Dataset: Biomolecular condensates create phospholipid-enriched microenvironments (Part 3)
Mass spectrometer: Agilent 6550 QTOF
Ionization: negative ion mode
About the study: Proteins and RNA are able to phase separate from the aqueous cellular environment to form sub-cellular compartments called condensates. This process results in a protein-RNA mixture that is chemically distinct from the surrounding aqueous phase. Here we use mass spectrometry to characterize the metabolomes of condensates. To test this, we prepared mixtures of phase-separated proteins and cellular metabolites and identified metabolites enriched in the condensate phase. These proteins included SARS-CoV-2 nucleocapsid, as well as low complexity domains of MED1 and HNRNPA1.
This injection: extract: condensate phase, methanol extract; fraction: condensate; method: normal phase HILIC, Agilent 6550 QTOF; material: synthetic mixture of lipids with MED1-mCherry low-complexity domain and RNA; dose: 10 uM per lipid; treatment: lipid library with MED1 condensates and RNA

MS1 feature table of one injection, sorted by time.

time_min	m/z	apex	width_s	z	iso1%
12.26	1034.991	4.0e4	192	-	-
12.51	169.018	2.4e4	11	-	-
12.72	123.044	2.8e4	18	-	-
13.08	123.043	2.9e4	11	-	-
13.13	194.906	3.1e4	286	-	-
13.23	352.052	2.7e4	127	-	-
13.37	123.043	2.6e4	5	-	-
14.42	307.102	2.6e4	10	-	-
14.46	352.052	2.7e4	22	-	-
14.59	1034.991	2.7e4	6	-	-
14.76	273.590	3.1e4	7	-	-
14.76	840.277	3.0e4	6	-	-
14.76	242.080	2.9e4	6	-	-
14.94	352.052	2.4e4	10	-	-
14.97	307.102	2.4e4	10	-	-
15.00	138.987	2.6e4	5	-	-
15.10	123.044	3.0e4	136	-	-
15.37	272.937	2.4e4	12	-	-
15.48	595.019	2.5e4	22	-	-
15.60	1034.991	3.1e4	18	-	-
15.75	484.879	2.8e4	52	-	-
15.75	154.949	2.4e4	20	-	-
16.16	379.909	2.4e4	12	-	-
16.34	272.937	3.1e4	74	-	-
16.66	123.044	4.1e4	63	-	-
16.67	88.988	2.4e4	24	-	-
16.74	145.540	2.7e4	24	-	-
16.84	215.067	2.4e4	22	-	-
16.87	319.115	2.3e4	21	-	-
16.95	170.991	1.1e4	17	-	-
16.97	453.998	3.6e4	27	-	-
16.99	468.014	1.5e4	17	-	-
16.99	269.248	9.6e3	105	-	-
17.00	115.921	2.3e4	127	-	-
17.00	284.267	1.2e4	105	-	-
17.00	272.088	9.5e3	10	-	-
17.00	241.108	9.1e3	39	-	-
17.00	139.998	8.7e3	27	-	-
17.00	161.021	7.8e3	14	-	-
17.00	238.981	6.8e3	12	-	-
